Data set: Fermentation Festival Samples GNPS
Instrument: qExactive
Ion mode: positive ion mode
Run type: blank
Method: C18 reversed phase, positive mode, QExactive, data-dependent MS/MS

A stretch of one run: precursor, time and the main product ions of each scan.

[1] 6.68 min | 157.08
{115.964, 58} {133.975, 12} {139.075, 4} {139.112, 5}
{157.083, 100}

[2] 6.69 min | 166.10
{115.964, 7} {124.087, 100} {125.071, 9} {138.081, 5}
{142.967, 20} {166.097, 51}

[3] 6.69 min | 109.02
{109.065, 27} {109.076, 69} {109.084, 20} {109.101, 100}

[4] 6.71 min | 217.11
{101.060, 6} {111.044, 44} {111.914, 5} {129.054, 9}
{129.070, 21} {147.081, 5} {155.070, 100} {164.854, 5}
{173.081, 92} {199.096, 7}

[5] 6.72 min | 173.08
{111.044, 4} {122.019, 12} {131.930, 25} {132.004, 5}
{149.940, 42} {150.014, 25} {173.078, 100}

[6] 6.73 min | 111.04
{102.957, 100} {106.015, 77}

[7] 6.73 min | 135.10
{107.049, 33} {107.086, 100}

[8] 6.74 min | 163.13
{105.034, 44} {107.070, 7} {116.966, 19} {117.070, 4}
{139.982, 100} {145.065, 22}

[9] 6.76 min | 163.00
{105.034, 54} {107.086, 4} {116.966, 28} {117.070, 4}
{139.982, 100} {145.065, 21}

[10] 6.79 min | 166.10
{115.964, 5} {124.087, 100} {125.071, 9} {138.081, 10}
{142.967, 15} {166.097, 50}

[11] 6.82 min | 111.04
{102.957, 100} {106.016, 59}

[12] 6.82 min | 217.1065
{101.060, 4} {111.044, 37} {129.055, 10} {129.070, 13}
{130.031, 4} {155.070, 69} {173.081, 74} {199.096, 5}
{217.105, 100}

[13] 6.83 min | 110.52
{102.103, 94} {102.957, 100}

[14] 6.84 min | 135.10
{105.070, 12} {107.049, 15} {107.086, 100} {133.155, 8}

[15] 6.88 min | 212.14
{120.081, 25} {157.844, 4} {181.100, 33} {212.143, 100}

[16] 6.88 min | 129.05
{101.060, 8} {111.081, 48} {111.117, 5} {111.969, 100}
{129.052, 12}

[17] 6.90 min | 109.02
{107.086, 100}

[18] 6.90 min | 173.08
{101.060, 3} {111.044, 3} {122.019, 4} {131.930, 28}
{132.003, 4} {149.940, 34} {150.014, 16} {173.078, 100}

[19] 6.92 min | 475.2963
{251.046, 46} {307.109, 100} {363.171, 89}

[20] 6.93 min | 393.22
{149.023, 39} {150.026, 39} {151.028, 24} {307.135, 9}
{309.150, 31} {311.167, 14} {327.161, 28} {329.177, 100}
{347.187, 54}

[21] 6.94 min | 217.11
{101.060, 16} {111.044, 64} {129.054, 18} {129.070, 18}
{155.070, 100} {173.081, 100} {199.097, 8}

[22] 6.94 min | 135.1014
{105.070, 12} {107.049, 42} {107.086, 100} {125.075, 10}

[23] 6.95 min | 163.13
{105.034, 53} {105.070, 4} {116.966, 29} {117.070, 4}
{121.065, 6} {123.080, 4} {139.982, 100} {145.064, 26}

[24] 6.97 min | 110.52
{102.957, 100}

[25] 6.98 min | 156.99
{115.964, 100} {133.975, 14} {139.112, 8}

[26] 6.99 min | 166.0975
{115.964, 9} {124.087, 100} {125.071, 11} {138.081, 7}
{142.967, 13} {166.097, 43}

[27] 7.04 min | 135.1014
{107.049, 48} {107.086, 100}

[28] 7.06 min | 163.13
{101.097, 7} {105.034, 92} {107.071, 4} {107.085, 5}
{116.966, 27} {117.070, 8} {133.030, 5} {135.080, 8}
{139.982, 100} {145.064, 23}

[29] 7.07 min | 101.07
{101.060, 61} {101.071, 100} {101.079, 92}

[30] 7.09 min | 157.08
{115.964, 78} {133.975, 12} {139.112, 5} {157.083, 100}

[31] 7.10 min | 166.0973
{115.964, 8} {124.087, 100} {125.071, 10} {138.081, 7}
{142.967, 16} {166.097, 47}

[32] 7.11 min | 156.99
{115.964, 100} {133.975, 16} {139.112, 5}

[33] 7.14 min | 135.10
{107.049, 56} {107.086, 100} {117.070, 12}

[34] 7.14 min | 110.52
{102.956, 100}

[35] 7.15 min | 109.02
{107.086, 100}

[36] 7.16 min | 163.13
{105.034, 100} {107.071, 9} {116.966, 30} {117.070, 11}
{123.080, 7} {133.029, 6} {135.081, 7} {139.982, 90}
{145.065, 33} {151.883, 5}

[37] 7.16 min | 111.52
{100.014, 66} {100.957, 80} {102.956, 100}

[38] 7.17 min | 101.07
{101.060, 42} {101.071, 100} {101.079, 68} {101.107, 3}

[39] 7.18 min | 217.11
{101.060, 8} {111.044, 46} {129.054, 8} {129.070, 17}
{155.070, 100} {173.081, 79} {199.096, 6} {214.177, 5}

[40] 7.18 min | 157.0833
{115.964, 97} {133.975, 21} {139.112, 6} {157.083, 100}

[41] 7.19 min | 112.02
{100.957, 100} {104.952, 32}

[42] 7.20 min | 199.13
{100.076, 59} {111.117, 100} {117.978, 6} {121.160, 6}
{123.858, 5} {153.090, 6} {158.154, 27} {181.122, 7}
{199.130, 87}

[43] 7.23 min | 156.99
{115.964, 100} {121.102, 5} {133.975, 20} {139.112, 5}

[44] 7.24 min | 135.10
{107.049, 52} {107.086, 100} {133.071, 9}

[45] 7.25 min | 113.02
{113.060, 100} {113.071, 83} {113.096, 38}

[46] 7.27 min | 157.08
{115.964, 100} {133.975, 17} {139.111, 5} {157.083, 85}

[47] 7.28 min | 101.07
{101.060, 46} {101.071, 100} {101.079, 69}

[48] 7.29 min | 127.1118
{109.065, 21} {109.101, 100} {127.112, 25}

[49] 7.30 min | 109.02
{107.086, 100}

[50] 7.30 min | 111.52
{100.957, 100} {107.013, 31} {109.020, 29}

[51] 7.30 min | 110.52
{102.956, 100}

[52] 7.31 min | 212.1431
{111.924, 6} {120.081, 12} {128.958, 5} {181.101, 24}
{212.143, 100}

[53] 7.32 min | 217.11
{101.060, 7} {111.044, 62} {129.055, 6} {129.070, 9}
{154.093, 4} {155.070, 85} {173.081, 100} {199.095, 9}

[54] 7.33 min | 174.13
{118.065, 10} {132.080, 13} {134.096, 3} {146.096, 46}
{153.863, 2} {159.104, 4} {174.127, 100}

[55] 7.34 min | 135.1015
{107.050, 26} {107.086, 100}

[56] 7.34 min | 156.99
{115.964, 100} {133.975, 16} {139.112, 6}

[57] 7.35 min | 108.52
{108.045, 3} {108.081, 100}

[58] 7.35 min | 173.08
{111.044, 3} {131.930, 35} {149.940, 46} {173.079, 100}

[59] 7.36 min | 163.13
{101.096, 6} {105.034, 100} {107.071, 10} {116.966, 9}
{117.070, 8} {121.065, 6} {131.052, 5} {135.080, 6}
{139.982, 51} {145.064, 40}

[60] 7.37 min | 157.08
{115.964, 100} {133.975, 19} {157.083, 91}
